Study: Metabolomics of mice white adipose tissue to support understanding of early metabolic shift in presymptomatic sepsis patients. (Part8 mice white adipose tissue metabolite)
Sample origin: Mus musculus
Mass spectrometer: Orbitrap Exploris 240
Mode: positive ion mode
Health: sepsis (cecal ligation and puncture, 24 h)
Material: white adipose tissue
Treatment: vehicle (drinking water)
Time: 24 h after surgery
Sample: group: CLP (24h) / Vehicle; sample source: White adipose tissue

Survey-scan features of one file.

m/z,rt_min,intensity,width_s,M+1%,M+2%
229.143,8.27,6.7e5,3,-,-
342.170,8.27,2.4e5,3,-,-
343.209,8.27,2.2e5,3,-,-
197.117,8.27,8.5e4,9,-,-
281.174,8.27,7.4e4,4,-,-
332.120,8.28,8.4e5,3,-,-
298.082,8.28,7.8e5,3,-,-
299.078,8.28,5.7e5,3,-,-
432.885,8.28,4.6e5,3,-,-
428.891,8.28,2.8e5,3,-,-
225.043,8.28,2.7e5,3,-,-
452.870,8.28,2.3e5,3,-,-
151.148,8.28,1.7e5,9,-,-
281.210,8.28,1.1e5,5,-,-
425.363,8.28,9.9e4,15,-,-
99.044,8.28,9.1e4,34,-,-
447.283,8.29,7.6e5,3,-,-
430.888,8.29,5.0e5,4,-,-
788.479,8.29,4.7e5,3,-,-
288.253,8.29,4.6e5,3,-,-
832.505,8.29,3.6e5,3,-,-
290.209,8.29,2.1e5,5,-,-
246.862,8.29,8.7e4,5,-,-
268.227,8.30,7.7e5,5,-,-
744.453,8.30,5.7e5,3,-,-
700.427,8.30,5.4e5,4,-,-
612.374,8.30,3.6e5,3,-,-
243.195,8.30,2.6e5,7,-,-
115.039,8.30,1.3e5,10,-,-
300.202,8.30,1.1e5,30,-,-
119.085,8.30,9.6e4,6,-,-
313.143,8.31,1.6e5,54,-,-
439.353,8.31,1.6e5,3,-,-
83.060,8.31,1.3e5,53,-,-
298.207,8.31,1.0e5,11,-,-
543.340,8.31,9.7e4,10,-,-
322.952,8.31,9.7e4,14,-,-
325.201,8.32,6.7e5,3,-,-
689.427,8.32,5.2e5,4,72,-
167.143,8.32,3.3e5,3,-,-
567.364,8.32,2.7e5,4,-,-
711.440,8.32,2.5e5,7,88,-
267.157,8.32,2.1e5,3,-,-
267.925,8.32,1.7e5,58,-,-
733.453,8.32,1.5e5,7,98,-
221.190,8.32,1.1e5,14,-,-
427.267,8.32,9.5e4,28,-,-
667.414,8.33,8.4e5,4,78,-
185.154,8.33,4.8e5,3,-,-
337.271,8.33,3.4e5,11,-,-
279.195,8.33,2.7e5,3,-,-
149.132,8.33,2.6e5,5,-,-
725.521,8.33,1.1e5,14,-,-
285.206,8.33,1.1e5,11,-,-
275.258,8.33,8.9e4,17,-,-
177.164,8.33,8.5e4,5,-,-
135.117,8.34,8.2e5,4,-,-
153.127,8.34,6.7e5,3,-,-
95.086,8.34,4.6e5,9,-,-
121.101,8.34,2.5e5,4,-,-
460.780,8.34,2.3e5,28,-,-
258.243,8.34,2.1e5,3,-,-
107.085,8.34,2.0e5,21,-,-
450.825,8.34,1.9e5,56,-,-
244.227,8.34,1.8e5,8,-,-
97.065,8.34,1.6e5,36,-,-
413.266,8.34,1.2e5,43,-,-
315.290,8.34,1.1e5,9,-,-
129.052,8.34,1.0e5,30,-,-
288.922,8.34,7.9e4,3,-,-
310.201,8.35,6.6e5,3,-,-
315.157,8.35,3.4e5,3,-,-
237.185,8.35,3.0e5,10,-,-
353.266,8.35,3.0e5,59,-,-
183.174,8.35,2.0e5,34,-,-
226.141,8.35,1.3e5,40,-,-
98.096,8.35,1.1e5,40,-,-
548.504,8.35,1.0e5,28,-,-
158.097,8.35,9.7e4,11,-,-
366.865,8.35,9.6e4,27,-,-
876.531,8.36,8.2e5,3,40,-
272.258,8.36,4.8e5,3,-,-
221.117,8.36,4.5e5,5,-,-
920.559,8.36,4.4e5,3,62,-
288.253,8.36,3.1e5,4,-,-
277.180,8.36,2.9e5,5,-,-
964.585,8.36,2.8e5,3,-,-
307.248,8.36,2.6e5,5,-,-
295.227,8.36,1.5e5,20,-,-
100.112,8.36,1.4e5,52,-,-
173.117,8.36,1.3e5,56,-,-
726.023,8.36,1.2e5,12,-,-
175.096,8.38,7.7e5,3,-,-
403.256,8.38,6.9e5,3,43,-
211.169,8.38,4.4e5,11,-,-
119.034,8.38,4.1e5,3,-,-
392.243,8.38,2.8e5,3,-,-
416.756,8.38,2.7e5,3,-,-
115.039,8.38,2.6e5,3,-,-
157.086,8.38,2.3e5,3,-,-
394.743,8.38,2.2e5,3,-,-
438.769,8.38,1.6e5,3,-,-
313.957,8.38,1.3e5,47,-,-
188.128,8.38,8.6e4,31,-,-
269.172,8.39,4.8e5,3,-,-
436.270,8.39,4.2e5,3,-,-
698.264,8.39,2.2e5,58,-,-
664.457,8.39,2.0e5,54,-,-
332.860,8.39,1.1e5,39,-,-
128.107,8.39,1.1e5,24,-,-
480.296,8.40,6.5e5,3,25,-
236.072,8.40,1.2e5,28,-,-
151.112,8.40,1.0e5,24,-,-
297.204,8.41,6.0e5,62,-,-
367.257,8.41,4.3e5,3,-,-
654.259,8.41,9.4e4,23,-,-
72.044,8.41,8.3e4,12,-,-
298.201,8.42,2.0e5,3,-,-
233.154,8.42,1.8e5,5,-,-
125.032,8.42,6.7e4,5,-,-
330.227,8.43,2.9e5,3,-,-
296.222,8.43,2.8e5,3,-,-
86.060,8.43,2.6e5,5,-,-
216.196,8.43,1.5e5,3,-,-
111.080,8.43,8.3e4,20,-,-
229.143,8.43,8.0e4,5,-,-
193.122,8.43,7.9e4,9,-,-
293.210,8.43,7.7e4,3,-,-
205.159,8.44,6.5e5,3,-,-
183.102,8.44,4.9e5,5,-,-
256.191,8.44,4.7e5,3,-,-
135.080,8.44,3.7e5,5,-,-
165.091,8.44,2.6e5,5,-,-
211.206,8.44,1.1e5,15,-,-
163.112,8.44,6.7e4,16,-,-
310.201,8.45,8.0e5,3,-,-
368.301,8.45,3.8e5,4,-,-
265.180,8.45,2.3e5,4,-,-
315.157,8.45,1.7e5,3,-,-
289.179,8.45,1.2e5,5,-,-
521.328,8.45,7.7e4,14,-,-
285.206,8.45,7.3e4,14,-,-
234.162,8.46,1.6e5,3,-,-
301.249,8.47,6.5e5,3,-,-
165.055,8.47,4.4e5,3,-,-
289.194,8.47,2.6e5,3,-,-
199.133,8.47,8.0e4,20,-,-
331.188,8.48,7.7e5,4,22,-
253.143,8.48,3.6e5,4,-,-
197.081,8.48,2.9e5,3,-,-
307.248,8.48,2.4e5,4,-,-
347.162,8.48,1.4e5,3,-,-
251.186,8.48,1.3e5,50,-,-
116.071,8.48,1.2e5,41,-,-
235.133,8.48,1.1e5,3,-,-
163.148,8.48,1.0e5,5,-,-
175.148,8.48,1.0e5,3,-,-
127.112,8.48,7.3e4,5,-,-
365.278,8.50,8.2e5,3,-,-
240.232,8.50,4.3e5,3,-,-
293.175,8.50,1.7e5,4,-,-
450.771,8.50,1.5e5,7,47,-
301.141,8.50,1.2e5,52,-,-
228.232,8.50,1.0e5,40,-,-
175.090,8.50,1.0e5,37,-,-
699.266,8.50,9.2e4,30,-,-
199.126,8.50,7.0e4,5,-,-
186.185,8.51,3.5e5,3,-,-
279.195,8.51,1.4e5,4,-,-
200.128,8.51,8.6e4,22,-,-
438.379,8.51,7.9e4,7,-,-
131.070,8.51,7.4e4,17,-,-
191.143,8.51,7.3e4,5,-,-
280.248,8.52,8.2e5,3,-,-
238.144,8.52,7.4e5,3,-,-
263.222,8.52,5.2e5,5,-,-
175.112,8.52,1.4e5,3,-,-
392.288,8.52,9.6e4,20,-,-
207.159,8.52,9.0e4,3,-,-
294.206,8.53,4.0e5,4,-,-
320.243,8.53,3.5e5,6,-,-
315.135,8.53,3.0e5,4,-,-
327.253,8.53,1.8e5,4,-,-
103.075,8.53,1.4e5,5,-,-
707.621,8.53,1.2e5,5,-,-
215.164,8.53,1.1e5,12,-,-
217.159,8.53,8.4e4,5,-,-
288.922,8.53,8.4e4,20,-,-
246.862,8.53,8.3e4,15,-,-
213.160,8.53,7.3e4,17,-,-
139.112,8.53,6.9e4,4,-,-
367.245,8.54,1.7e5,5,-,-
313.237,8.54,1.6e5,5,-,-
335.220,8.54,1.3e5,5,-,-
123.092,8.54,9.4e4,28,-,-
309.242,8.54,8.5e4,6,-,-
230.211,8.55,4.0e5,5,-,-
253.214,8.55,2.3e5,9,-,-
273.206,8.55,1.4e5,3,-,-
263.200,8.55,1.3e5,5,-,-
179.107,8.55,1.0e5,28,-,-
384.296,8.55,9.9e4,3,-,-
290.926,8.55,8.1e4,20,-,-
219.195,8.56,9.6e4,3,-,-
281.173,8.56,9.0e4,5,-,-
215.126,8.56,6.6e4,12,-,-
499.314,8.57,8.4e4,16,-,-
559.342,8.58,1.2e5,4,-,-
120.102,8.58,1.1e5,51,-,-
288.253,8.58,8.1e4,5,-,-
144.983,8.58,7.2e4,5,-,-
168.102,8.58,7.0e4,4,-,-
581.356,8.59,1.3e5,3,-,-
113.096,8.59,7.7e4,10,-,-
285.298,8.59,7.6e4,7,-,-
119.086,8.59,7.5e4,14,-,-
256.300,8.61,8.4e5,4,18,-
241.216,8.61,1.8e5,31,-,-
444.807,8.61,1.2e5,28,-,-
703.508,8.62,1.1e5,23,-,-
279.195,8.63,1.5e5,7,-,-
149.961,8.63,8.8e4,14,-,-
72.044,8.63,8.5e4,12,-,-
313.330,8.63,7.7e4,14,-,-
219.138,8.63,7.2e4,12,-,-
87.084,8.64,1.9e5,11,-,-
275.258,8.64,9.1e4,16,-,-
267.231,8.64,6.6e4,4,-,-
247.167,8.65,1.7e5,4,-,-
341.243,8.65,8.3e4,3,-,-
587.366,8.65,8.1e4,16,-,-
287.269,8.65,8.0e4,15,-,-
316.321,8.66,2.0e5,4,-,-
255.123,8.66,1.6e5,4,-,-
685.436,8.66,1.6e5,46,54,-
337.246,8.66,1.5e5,5,-,-
263.889,8.66,1.3e5,51,-,-
233.190,8.66,1.2e5,7,-,-
328.212,8.66,1.1e5,3,-,-
291.253,8.66,9.2e4,23,-,-
287.149,8.66,8.1e4,21,-,-
267.157,8.67,7.3e5,3,-,-
129.055,8.67,6.5e5,3,-,-
189.112,8.67,6.4e5,4,-,-
87.044,8.67,6.0e5,4,-,-
101.060,8.67,3.4e5,4,-,-
323.222,8.67,1.2e5,3,-,-
225.132,8.67,1.1e5,34,-,-
133.050,8.67,1.1e5,3,-,-
682.290,8.68,4.9e5,60,-,-
87.077,8.68,2.3e5,10,-,-
281.138,8.68,1.6e5,4,-,-
437.193,8.68,1.5e5,3,-,-
187.133,8.68,9.2e4,12,-,-
369.261,8.68,8.6e4,3,-,-
472.781,8.68,6.8e4,11,-,-
332.279,8.69,5.3e5,3,-,-
279.232,8.69,4.7e5,4,-,-
382.295,8.69,4.6e5,3,-,-
297.242,8.69,4.5e5,4,-,-
315.253,8.69,3.9e5,3,-,-
337.235,8.69,3.7e5,4,-,-
183.138,8.69,9.7e4,22,-,-
704.010,8.69,9.5e4,15,-,-
682.489,8.69,8.7e4,18,-,-
265.216,8.69,8.4e4,12,-,-
70.065,8.69,8.4e4,20,-,-
329.269,8.69,7.8e4,4,-,-
181.159,8.70,2.3e5,4,-,-
447.346,8.70,1.4e5,54,-,-
163.148,8.70,1.2e5,12,-,-
521.327,8.70,9.1e4,5,-,-
468.389,8.70,7.1e4,9,-,-
315.264,8.71,8.3e5,6,17,-
298.207,8.71,9.5e4,18,-,-
399.235,8.71,8.7e4,27,-,-
225.221,8.71,6.9e4,5,-,-
221.190,8.73,2.2e5,5,-,-
186.185,8.74,2.4e5,3,-,-
288.253,8.74,1.7e5,4,-,-
425.775,8.74,1.4e5,6,-,-
565.354,8.74,8.0e4,7,-,-
219.174,8.75,4.1e5,8,18,-
119.085,8.75,8.6e4,3,-,-
97.101,8.75,7.9e4,6,-,-
212.201,8.76,5.4e5,4,-,-
279.204,8.76,3.5e5,3,-,-
163.075,8.76,3.1e5,3,-,-
136.990,8.76,7.3e4,13,-,-
161.096,8.77,5.2e5,5,-,-
98.984,8.77,3.8e5,3,-,-
177.127,8.77,3.0e5,6,-,-
211.109,8.77,2.7e5,7,-,-
167.091,8.77,2.4e5,60,-,-
553.408,8.77,1.5e5,15,-,-
176.119,8.77,1.3e5,3,-,-
322.952,8.77,1.1e5,24,-,-
158.096,8.77,9.0e4,22,-,-
127.956,8.78,2.0e5,28,-,-
635.151,8.79,2.9e5,5,-,-
457.358,8.80,8.0e5,4,-,-
581.232,8.80,7.5e5,4,-,-
412.336,8.80,6.3e5,4,-,-
474.354,8.80,5.9e5,5,-,-
878.547,8.80,4.7e5,3,-,-
94.292,8.80,4.5e5,3,-,-
846.610,8.80,4.3e5,3,-,-
613.169,8.80,4.2e5,5,-,-
901.533,8.80,4.1e5,3,-,-
179.064,8.80,3.4e5,5,-,-
426.322,8.80,3.0e5,4,-,-
856.673,8.80,2.9e5,3,-,-
498.258,8.80,2.8e5,3,-,-
193.122,8.80,2.1e5,8,-,-
824.626,8.81,8.4e5,4,-,-
316.321,8.81,7.6e5,3,-,-
843.768,8.81,7.3e5,3,-,-
843.557,8.81,7.3e5,3,-,-
657.427,8.81,6.3e5,3,-,-
107.588,8.81,5.9e5,4,-,-
431.319,8.81,5.5e5,4,-,-
394.303,8.81,5.4e5,4,-,-
499.264,8.81,5.2e5,3,-,-
513.245,8.81,5.0e5,4,-,-
503.290,8.81,5.0e5,5,-,-
840.644,8.81,4.5e5,3,-,-
497.272,8.81,4.5e5,4,-,-
509.389,8.81,3.4e5,3,-,-
603.214,8.81,3.2e5,5,-,-
210.668,8.81,3.1e5,3,-,-
427.328,8.81,3.0e5,4,-,-
341.278,8.81,2.8e5,4,-,-
845.616,8.81,2.6e5,4,-,-
91.961,8.81,2.6e5,3,-,-
535.227,8.81,2.1e5,4,-,-
185.154,8.81,1.9e5,6,-,-
868.656,8.82,6.7e5,4,78,-
428.333,8.82,2.8e5,3,-,-
267.172,8.83,6.3e5,4,-,-
437.308,8.83,6.0e5,5,-,-
349.258,8.84,8.3e5,3,-,-
548.452,8.84,1.3e5,5,-,-
137.096,8.84,1.0e5,14,-,-
387.214,8.86,5.4e5,3,-,-
310.201,8.86,3.2e5,3,-,-
678.338,8.86,1.2e5,24,-,-
372.892,8.86,8.7e4,12,-,-
248.258,8.87,5.0e5,3,-,-
351.099,8.87,2.3e5,3,-,-
344.185,8.87,2.2e5,3,-,-
328.215,8.87,1.4e5,3,-,-
681.997,8.87,1.1e5,13,-,-
175.090,8.87,1.0e5,11,-,-
195.102,8.88,5.2e5,5,-,-
265.216,8.88,4.5e5,4,-,-
223.096,8.88,4.0e5,3,-,-
177.091,8.88,2.1e5,3,-,-
181.050,8.88,2.0e5,4,-,-
297.242,8.88,1.6e5,23,-,-
654.259,8.88,1.1e5,10,-,-
269.248,8.89,5.3e5,5,19,-
332.292,8.89,3.1e5,7,-,-
468.389,8.89,1.1e5,5,-,-
513.321,8.89,8.5e4,9,-,-
99.080,8.89,8.2e4,9,-,-
309.119,8.90,2.7e5,3,-,-
445.276,8.90,1.5e5,4,-,-
299.258,8.90,1.2e5,14,-,-
251.128,8.91,3.7e5,3,-,-
407.183,8.91,1.2e5,3,-,-
115.075,8.91,1.1e5,34,-,-
327.264,8.91,1.0e5,3,-,-
326.146,8.91,9.5e4,10,-,-
287.149,8.91,8.2e4,10,-,-
325.200,8.91,7.9e4,7,-,-
383.204,8.92,7.1e5,4,18,-
203.128,8.92,4.1e5,5,-,-
378.249,8.92,2.9e5,4,-,-
374.327,8.92,1.5e5,3,-,-
121.101,8.92,8.4e4,9,-,-
129.055,8.93,7.0e5,3,-,-
298.082,8.93,6.7e5,3,-,-
299.062,8.93,4.7e5,3,-,-
149.045,8.93,4.0e5,3,-,-
281.173,8.93,3.8e5,3,-,-
163.061,8.93,2.7e5,3,-,-
143.070,8.93,2.5e5,9,-,-
224.063,8.93,2.1e5,3,-,-
281.051,8.93,1.7e5,3,-,-
250.178,8.93,1.4e5,11,-,-
248.900,8.93,1.1e5,10,-,-
185.081,8.93,1.0e5,3,-,-
288.922,8.93,9.2e4,9,-,-
195.174,8.93,8.6e4,4,-,-
236.072,8.93,8.4e4,12,-,-
119.086,8.93,7.2e4,5,-,-
299.079,8.94,4.4e5,3,-,-
411.094,8.94,3.5e5,3,-,-
381.297,8.94,3.1e5,12,-,-
181.071,8.94,2.9e5,3,-,-
